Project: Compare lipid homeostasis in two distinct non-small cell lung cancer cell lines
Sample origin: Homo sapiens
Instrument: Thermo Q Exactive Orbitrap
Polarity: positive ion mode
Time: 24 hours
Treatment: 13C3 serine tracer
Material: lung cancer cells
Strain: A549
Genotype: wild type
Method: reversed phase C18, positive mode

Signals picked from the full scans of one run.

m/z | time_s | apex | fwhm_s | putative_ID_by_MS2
369.3511 | 884 | 2.5e7 | 33 | C27H45+
695.5735 | 886 | 1.4e7 | 17 |
818.7179 | 886 | 6.9e6 | 9 |
819.7221 | 887 | 7.9e6 | 8 |
839.6958 | 887 | 3.6e6 | 9 |
645.5414 | 887 | 6.9e6 | 8 |
640.5873 | 887 | 5.8e6 | 8 | DG 36:1, C39H74O5 [M+NH4]+
605.5501 | 887 | 3.7e6 | 9 | C39H73O4+
870.6948 | 888 | 9.7e6 | 13 | PC 42:2, C50H96NO8P [M+H]+
829.7161 | 892 | 3.4e6 | 9 |
650.6355 | 893 | 6.1e6 | 6 |
690.6208 | 893 | 4.6e6 | 19 | CE 20:4, C47H76O2 [M+NH4]+
648.6288 | 893 | 2.8e6 | 6 |
967.8805 | 894 | 1.0e7 | 7 |
1266.1331 | 906 | 2.8e6 | 8 |
843.7315 | 924 | 4.7e6 | 10 | SM 44:1;O2, C49H99N2O6P [M+H]+
634.6403 | 928 | 2.6e7 | 7 |
674.6325 | 928 | 2.0e7 | 7 |
652.6507 | 928 | 1.3e7 | 7 |
632.6337 | 928 | 1.2e7 | 7 |
672.6259 | 928 | 9.7e6 | 7 |
633.6371 | 928 | 9.4e6 | 7 |
673.6293 | 928 | 7.5e6 | 7 |
650.6442 | 928 | 5.9e6 | 7 |
651.6475 | 928 | 4.7e6 | 7 |
832.6702 | 934 | 2.9e6 | 8 |
846.6949 | 935 | 2.8e6 | 12 | PC 40:0, C48H96NO8P [M+H]+
642.6028 | 941 | 4.5e6 | 8 | DG 36:0, C39H76O5 [M+NH4]+
341.3045 | 941 | 3.4e6 | 10 | C21H41O3+
607.5656 | 941 | 1.5e7 | 8 | C39H75O4+
647.5581 | 941 | 1.2e7 | 8 |
781.4591 | 947 | 1.1e8 | 6 |
786.4138 | 947 | 3.8e7 | 6 |
369.3510 | 947 | 2.5e7 | 17 | C27H45+
671.5733 | 947 | 1.6e7 | 17 |
872.7100 | 947 | 8.8e6 | 15 | PC 42:1, C50H98NO8P [M+H]+
802.3877 | 947 | 4.3e6 | 6 |
666.6180 | 947 | 4.0e6 | 17 | CE 18:2, C45H76O2 [M+NH4]+
701.6188 | 947 | 3.7e6 | 302 |
894.6918 | 947 | 2.8e6 | 13 | C50H98NNaO8P+
898.7262 | 953 | 6.0e6 | 12 | PC 44:2, C52H100NO8P [M+H]+
369.3511 | 1005 | 6.7e6 | 22 | C27H45+
874.7264 | 1013 | 2.9e6 | 14 | PC 42:0, C50H100NO8P [M+H]+
809.4907 | 1028 | 2.8e7 | 8 |
814.4457 | 1028 | 9.3e6 | 8 |
900.7417 | 1028 | 4.5e6 | 14 | PC 44:1, C52H102NO8P [M+H]+
365.1051 | 1032 | 1.5e7 | 246 |
404.8188 | 1057 | 3.1e6 | 22 |
793.5690 | 1060 | 3.1e6 | 11 |
281.0504 | 1147 | 1.2e7 | 88 |
299.0617 | 1148 | 2.8e7 | 90 |
300.0609 | 1148 | 7.4e6 | 89 |
301.0572 | 1148 | 3.8e6 | 89 |
297.0823 | 1148 | 1.7e7 | 89 |
224.0629 | 1151 | 3.6e6 | 88 |
225.0424 | 1152 | 9.2e6 | 89 |
223.0635 | 1161 | 2.2e7 | 89 |
298.0828 | 1161 | 4.5e6 | 88 |
365.1062 | 1203 | 1.5e7 | 2 |
